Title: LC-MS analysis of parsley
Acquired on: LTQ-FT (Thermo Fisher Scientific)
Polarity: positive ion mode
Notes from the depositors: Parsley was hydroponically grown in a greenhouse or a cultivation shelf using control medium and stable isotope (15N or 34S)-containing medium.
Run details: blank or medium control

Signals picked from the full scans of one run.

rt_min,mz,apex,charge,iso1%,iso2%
95.42,382.929,2.4e3,-,-,-
95.42,702.219,1.8e3,-,-,-
95.42,880.599,1.2e3,-,-,-
95.42,513.874,1.1e3,-,-,-
95.47,581.586,2.7e3,-,-,-
95.47,526.202,2.4e3,-,-,-
95.47,355.324,2.4e3,-,-,-
95.47,502.279,1.6e3,-,-,-
95.47,472.259,1.4e3,-,-,-
95.52,536.276,1.4e3,-,-,-
95.56,637.545,1.9e3,-,-,-
95.56,422.259,1.0e3,-,-,-
95.56,381.038,9.7e2,-,-,-
95.61,764.535,2.7e3,1,50,-
95.61,790.595,1.1e3,-,-,-
95.61,483.249,1.1e3,-,-,-
95.61,448.258,1.1e3,-,-,-
95.66,690.630,2.6e3,-,-,-
95.66,820.605,1.7e3,1,44,-
95.66,442.010,1.6e3,-,-,-
95.66,409.270,1.5e3,-,-,-
95.66,381.046,1.5e3,-,-,-
95.66,673.486,1.1e3,-,-,-
95.66,666.628,1.0e3,-,-,-
95.70,650.006,2.5e3,-,-,-
95.70,643.575,2.2e3,-,-,-
95.70,480.446,1.9e3,-,-,-
95.70,429.343,1.7e3,-,-,-
95.70,736.663,1.7e3,-,-,-
95.70,585.455,1.1e3,-,-,-
95.75,613.909,3.1e3,-,-,-
95.75,581.599,2.7e3,-,-,-
95.75,552.520,2.6e3,-,-,-
95.75,352.305,2.4e3,-,-,-
95.75,666.585,2.4e3,-,-,-
95.75,650.020,2.3e3,-,-,-
95.75,536.890,2.2e3,-,-,-
95.75,502.291,1.8e3,-,-,-
95.75,671.549,1.8e3,1,41,-
95.75,642.580,1.4e3,-,-,-
95.79,440.270,3.3e3,-,-,-
95.79,431.245,2.9e3,-,-,-
95.79,527.852,1.5e3,-,-,-
95.79,953.860,1.3e3,-,-,-
95.79,1034.800,1.2e3,-,-,-
95.79,327.245,1.1e3,-,-,-
95.84,526.188,2.6e3,-,-,-
95.84,613.858,1.6e3,-,-,-
95.84,502.377,1.4e3,-,-,-
95.84,552.476,1.4e3,-,-,-
95.84,526.168,1.2e3,-,-,-
95.84,488.229,1.2e3,-,-,-
95.84,678.475,1.1e3,-,-,-
95.84,480.417,1.0e3,-,-,-
95.89,776.579,3.1e3,-,-,-
95.93,649.998,2.3e3,-,-,-
95.93,637.547,1.3e3,-,-,-
95.98,789.274,1.5e3,-,-,-
96.03,641.579,2.8e3,-,-,-
96.08,613.873,3.0e3,-,-,-
96.08,649.987,2.6e3,-,-,-
96.08,581.564,2.5e3,-,-,-
96.08,736.647,1.7e3,-,-,-
96.08,542.279,1.5e3,-,-,-
96.08,441.992,1.2e3,-,-,-
96.08,625.579,1.1e3,-,-,-
96.12,1104.940,1.6e3,-,-,-
96.12,920.798,1.2e3,-,-,-
96.12,471.382,1.2e3,-,-,-
96.12,483.249,1.0e3,-,-,-
96.17,613.882,3.3e3,-,-,-
96.17,690.607,3.1e3,-,-,-
96.17,581.573,3.0e3,-,-,-
96.17,552.496,2.9e3,-,-,-
96.17,480.431,2.1e3,-,-,-
96.17,502.268,2.0e3,-,-,-
96.17,441.997,1.5e3,-,-,-
96.17,360.266,1.4e3,-,-,-
96.17,755.542,1.3e3,-,-,-
96.22,471.249,1.6e3,-,-,-
96.27,613.889,2.8e3,-,-,-
96.27,690.622,2.3e3,-,-,-
96.27,526.193,2.1e3,-,-,-
96.27,649.999,2.1e3,-,-,-
96.27,643.575,2.1e3,-,-,-
96.27,552.502,2.1e3,-,-,-
96.27,480.438,2.0e3,-,-,-
96.27,502.277,1.6e3,-,-,-
96.27,548.616,1.6e3,-,-,-
96.27,408.316,1.2e3,-,-,-
96.31,596.584,3.0e3,1,42,-
96.31,644.499,2.6e3,1,22,-
96.31,353.252,2.1e3,-,-,-
96.31,732.553,2.1e3,1,36,-
96.31,667.590,1.4e3,-,-,-
96.31,512.276,1.1e3,-,-,-
96.36,1287.197,1.6e3,-,-,-
96.36,1040.643,1.4e3,1,62,-
96.36,409.265,1.2e3,-,-,-
96.41,552.517,1.7e3,-,-,-
96.45,430.319,1.9e3,-,-,-
96.45,502.302,1.2e3,-,-,-
96.45,554.179,1.1e3,-,-,-
96.45,329.279,1.0e3,-,-,-
96.55,1381.203,1.7e3,-,-,-
96.59,880.601,1.2e3,-,-,-
96.59,1348.903,1.2e3,-,-,-
96.64,650.007,2.6e3,-,-,-
96.64,369.127,2.2e3,-,-,-
96.64,996.613,2.0e3,1,49,-
96.64,409.270,1.8e3,-,-,-
96.64,736.677,1.6e3,-,-,-
96.64,1104.981,1.5e3,-,-,-
96.64,783.541,1.2e3,-,-,-
96.64,394.654,9.8e2,-,-,-
96.68,643.575,2.3e3,-,-,-
96.68,688.525,1.5e3,1,59,-
96.74,613.907,2.9e3,-,-,-
96.74,552.518,2.5e3,-,-,-
96.74,409.275,1.6e3,-,-,-
96.79,952.591,1.8e3,-,-,-
96.79,601.476,1.2e3,-,-,-
96.79,409.262,1.1e3,-,-,-
96.84,674.600,1.2e3,-,-,-
96.93,301.217,1.1e3,-,-,-
96.98,688.577,1.0e3,-,-,-
97.03,581.588,3.2e3,-,-,-
97.03,1252.166,2.3e3,1,34,-
97.03,952.583,2.2e3,1,55,-
97.03,502.284,2.1e3,-,-,-
97.03,442.013,1.8e3,-,-,-
97.03,789.298,1.7e3,-,-,-
97.03,1104.994,1.6e3,-,-,-
97.03,920.837,1.5e3,-,-,-
97.03,850.008,1.2e3,-,-,-
97.03,643.610,9.9e2,-,-,-
97.03,415.230,9.8e2,-,-,-
97.12,908.563,2.0e3,1,44,-
97.12,409.267,1.4e3,-,-,-
97.12,442.007,1.4e3,-,-,-
97.12,381.041,1.2e3,-,-,-
97.17,671.550,3.3e3,1,43,-
97.17,526.209,1.6e3,-,-,-
97.17,666.628,1.2e3,-,-,-
97.17,521.121,1.1e3,-,-,-
97.17,724.599,9.8e2,-,-,-
97.21,654.543,2.6e3,-,-,-
97.21,643.574,2.2e3,-,-,-
97.21,1381.203,1.7e3,-,-,-
97.21,1288.191,1.6e3,-,-,-
97.21,667.590,1.3e3,-,-,-
97.21,920.827,1.2e3,-,-,-
97.26,581.601,2.3e3,-,-,-
97.26,471.250,1.3e3,-,-,-
97.31,526.214,2.1e3,-,-,-
97.31,370.333,1.9e3,-,-,-
97.35,526.201,2.9e3,-,-,-
97.35,480.444,2.3e3,-,-,-
97.35,381.045,1.8e3,-,-,-
97.35,625.579,1.3e3,-,-,-
97.35,909.558,1.1e3,-,-,-
97.35,849.997,1.1e3,-,-,-
97.35,672.557,1.0e3,-,-,-
97.35,471.382,1.0e3,-,-,-
97.40,552.508,3.2e3,-,-,-
97.45,575.508,2.0e3,-,-,-
97.45,324.291,1.2e3,-,-,-
97.49,371.103,1.6e3,-,-,-
97.49,1348.904,1.4e3,-,-,-
97.49,865.535,1.3e3,-,-,-
97.49,1343.869,1.3e3,-,-,-
97.54,613.885,2.6e3,-,-,-
97.54,1252.154,2.5e3,-,-,-
97.54,581.577,2.2e3,-,-,-
97.54,552.499,2.2e3,-,-,-
97.54,492.553,1.9e3,-,-,-
97.54,472.260,1.9e3,-,-,-
97.54,373.242,1.3e3,-,-,-
97.54,736.653,1.3e3,-,-,-
97.54,381.037,1.2e3,-,-,-
97.54,466.267,1.1e3,-,-,-
97.54,863.574,1.0e3,-,-,-
97.58,643.576,2.5e3,-,-,-
97.58,939.879,1.8e3,-,-,-
97.63,327.267,3.1e3,-,-,-
97.63,581.568,3.0e3,-,-,-
97.63,552.481,2.7e3,-,-,-
97.63,690.610,2.7e3,-,-,-
97.63,362.310,2.7e3,-,-,-
97.63,649.987,2.6e3,-,-,-
97.63,526.182,2.4e3,-,-,-
97.63,864.533,2.0e3,1,42,-
97.63,355.323,1.9e3,-,-,-
97.63,646.590,1.9e3,-,-,-
97.63,789.265,1.9e3,-,-,-
97.63,434.277,1.9e3,-,-,-
97.63,329.161,1.8e3,-,-,-
97.63,1104.954,1.7e3,-,-,-
97.63,441.995,1.4e3,-,-,-
97.63,342.255,1.2e3,-,-,-
97.67,328.273,2.8e3,-,-,-
97.67,361.224,1.9e3,-,-,-
97.67,329.270,1.7e3,-,-,-
97.67,454.285,1.5e3,-,-,-
97.67,567.521,1.0e3,-,-,-
97.72,327.278,1.1e3,-,-,-
97.77,732.552,1.6e3,-,-,-
97.77,643.610,1.1e3,-,-,-
97.81,953.849,1.6e3,-,-,-
97.81,821.509,1.0e3,-,-,-
97.86,690.631,2.9e3,-,-,-
97.86,228.233,2.6e3,-,-,-
97.86,736.672,1.8e3,-,-,-
97.86,309.262,1.2e3,-,-,-
97.86,468.392,1.2e3,-,-,-
97.86,448.259,1.2e3,-,-,-
97.86,539.418,1.0e3,-,-,-
97.86,371.229,1.0e3,-,-,-
97.90,409.278,1.8e3,-,-,-
97.90,536.890,1.8e3,-,-,-
97.90,540.520,1.2e3,-,-,-
97.90,820.507,1.1e3,-,-,-
97.90,468.283,1.0e3,-,-,-
97.90,512.275,1.0e3,-,-,-
97.90,1016.853,9.8e2,-,-,-
97.95,526.203,2.7e3,-,-,-
97.95,502.285,2.3e3,-,-,-
97.95,480.447,2.3e3,-,-,-
97.95,1104.989,2.0e3,-,-,-
97.95,409.273,1.7e3,-,-,-
97.95,1289.188,1.4e3,-,-,-
97.95,1253.154,1.1e3,-,-,-
97.99,471.249,1.3e3,-,-,-
97.99,690.618,1.2e3,-,-,-
97.99,313.311,1.1e3,-,-,-
97.99,378.250,1.0e3,-,-,-
98.04,1105.008,1.8e3,-,-,-
98.08,581.579,2.4e3,-,-,-
98.17,581.606,2.3e3,-,-,-
98.17,690.652,2.1e3,-,-,-
98.17,650.027,1.9e3,-,-,-
98.17,688.526,1.4e3,-,-,-
98.22,526.434,2.1e3,-,-,-
98.26,613.925,2.9e3,-,-,-
98.26,581.614,2.4e3,-,-,-
98.26,327.203,1.4e3,-,-,-
98.26,495.391,1.2e3,-,-,-
98.31,369.171,3.1e3,-,-,-
98.31,511.212,2.8e3,-,-,-
98.31,409.273,2.2e3,-,-,-
98.31,559.284,1.7e3,-,-,-
98.31,520.256,1.6e3,-,-,-
98.31,547.284,1.6e3,-,-,-
98.31,666.627,1.5e3,-,-,-
98.31,1038.865,1.5e3,-,-,-
98.31,497.377,1.5e3,-,-,-
98.31,527.186,1.3e3,-,-,-
98.31,920.834,1.2e3,-,-,-
98.31,356.466,1.1e3,-,-,-
98.35,489.221,1.5e3,-,-,-
98.35,838.667,1.0e3,-,-,-
98.44,736.682,2.1e3,-,-,-
98.44,644.573,2.1e3,-,-,-
98.44,429.343,1.9e3,-,-,-
98.44,789.301,1.9e3,-,-,-
98.44,409.283,1.8e3,-,-,-
98.44,614.487,1.4e3,-,-,-
98.44,482.408,1.3e3,-,-,-
98.44,442.025,1.2e3,-,-,-
98.44,392.230,1.2e3,-,-,-
98.44,732.453,1.0e3,-,-,-
98.49,502.289,2.7e3,-,-,-
98.49,381.050,2.0e3,-,-,-
98.53,409.276,2.2e3,1,29,-
98.53,644.498,1.5e3,1,47,-
98.53,381.056,1.5e3,-,-,-
98.58,755.541,1.3e3,-,-,-
98.58,560.580,1.0e3,-,-,-
98.62,468.392,2.9e3,-,-,-
98.62,644.502,1.4e3,1,52,-
98.62,504.323,9.7e2,-,-,-
98.71,581.582,3.1e3,-,-,-
98.71,526.196,2.9e3,-,-,-
98.71,650.001,2.8e3,-,-,-
98.71,382.929,1.9e3,-,-,-
98.71,442.008,1.7e3,-,-,-
98.71,381.045,1.6e3,-,-,-
98.71,597.461,1.3e3,-,-,-
98.76,355.324,2.3e3,-,-,-
98.76,429.342,2.2e3,-,-,-
98.76,736.664,1.8e3,-,-,-
98.76,552.493,1.3e3,-,-,-
98.76,327.268,9.7e2,-,-,-
98.80,789.289,2.0e3,-,-,-
98.80,581.570,1.2e3,-,-,-
98.85,444.301,1.3e3,-,-,-
98.85,752.556,1.1e3,-,-,-
98.85,368.318,1.0e3,-,-,-
98.89,650.021,3.2e3,-,-,-
98.89,600.472,2.1e3,-,-,-
98.89,646.590,2.0e3,-,-,-
98.89,626.580,1.3e3,-,-,-
98.89,438.381,1.2e3,-,-,-
98.93,480.457,2.6e3,-,-,-
98.93,502.293,2.3e3,-,-,-
98.93,442.019,2.2e3,-,-,-
98.93,789.310,2.0e3,-,-,-
98.93,736.691,2.0e3,-,-,-
98.93,850.015,1.3e3,-,-,-
98.93,965.829,1.1e3,-,-,-
98.98,953.869,2.7e3,-,-,-
98.98,1016.853,1.6e3,-,-,-
98.98,625.525,1.0e3,-,-,-
99.02,1038.867,2.3e3,-,-,-
99.02,448.118,1.9e3,-,-,-
99.02,481.158,1.8e3,-,-,-
99.02,537.278,1.3e3,-,-,-
99.02,298.083,1.3e3,-,-,-
99.02,424.365,1.2e3,-,-,-
99.02,516.724,9.7e2,-,-,-
99.06,650.040,3.0e3,-,-,-
99.06,445.112,2.3e3,-,-,-
99.06,485.115,2.1e3,-,-,-
99.06,953.843,2.1e3,1,37,-
99.06,502.302,2.0e3,-,-,-
99.06,431.245,2.0e3,-,-,-
99.06,355.071,1.5e3,-,-,-
99.06,501.089,1.5e3,-,-,-
99.06,299.080,1.3e3,-,-,-
99.11,494.176,2.5e3,-,-,-
99.11,470.350,2.4e3,-,-,-
99.11,1290.185,1.2e3,-,-,-
99.11,745.535,1.0e3,-,-,-
99.11,468.283,1.0e3,-,-,-
99.11,1347.094,9.9e2,-,-,-
99.15,1381.215,2.1e3,-,-,-
99.15,526.213,2.0e3,-,-,-
99.19,698.460,1.1e3,-,-,-
99.19,485.406,1.1e3,-,-,-
99.19,611.602,1.0e3,-,-,-
99.24,1264.146,9.9e2,-,-,-
99.28,690.618,2.9e3,-,-,-
99.28,642.578,2.8e3,-,-,-
99.28,502.272,2.0e3,-,-,-
99.28,1015.849,1.9e3,-,-,-
99.28,690.512,1.8e3,-,-,-
99.28,265.253,1.6e3,-,-,-
99.28,377.328,1.2e3,-,-,-
99.32,556.445,3.3e3,-,-,-
99.32,701.579,1.9e3,-,-,-
99.32,539.419,1.0e3,-,-,-
99.37,789.297,1.8e3,-,-,-
99.37,1051.834,1.1e3,-,-,-
99.46,650.029,3.0e3,-,-,-
99.46,282.276,1.9e3,-,-,-
99.46,789.315,1.8e3,-,-,-
99.46,686.642,1.4e3,-,-,-
99.46,497.377,1.2e3,-,-,-
99.46,381.054,1.2e3,-,-,-
99.46,814.638,1.1e3,-,-,-
99.50,658.574,1.3e3,-,-,-
99.50,346.287,9.8e2,-,-,-
99.59,610.241,2.2e3,1,59,-
99.59,509.408,1.0e3,-,-,-
99.63,430.319,3.3e3,-,-,-
99.63,1289.195,2.7e3,-,-,-
99.63,526.186,2.6e3,-,-,-
99.63,954.870,2.4e3,1,53,-
99.63,690.609,2.1e3,-,-,-
99.63,1050.823,2.1e3,-,-,-
99.63,724.598,2.1e3,-,-,-
99.63,649.987,2.0e3,-,-,-
99.63,466.267,1.3e3,-,-,-
99.63,967.812,1.2e3,-,-,-
99.63,785.524,1.1e3,-,-,-
99.63,1011.887,1.1e3,-,-,-
99.63,645.576,1.1e3,-,-,-
99.63,427.166,1.0e3,-,-,-
99.68,548.616,3.2e3,-,-,-
99.68,429.343,3.0e3,-,-,-
99.68,495.392,2.0e3,-,-,-
99.68,1039.869,1.6e3,-,-,-
99.68,920.837,1.5e3,-,-,-
99.68,667.521,1.3e3,-,-,-
99.68,393.299,1.1e3,-,-,-
99.68,938.817,1.1e3,-,-,-
99.72,480.435,2.8e3,-,-,-
99.72,422.328,2.4e3,-,-,-
99.72,642.580,2.4e3,-,-,-
99.72,409.264,2.3e3,-,-,-
99.72,442.001,1.8e3,-,-,-
99.72,675.600,1.4e3,-,-,-
99.72,373.242,1.2e3,-,-,-
99.72,381.245,1.1e3,-,-,-
99.72,611.602,9.9e2,-,-,-
99.76,415.308,3.0e3,-,-,-
99.76,461.332,1.6e3,-,-,-
99.76,546.439,1.3e3,-,-,-
99.76,537.281,1.0e3,-,-,-
99.80,666.627,2.9e3,-,-,-
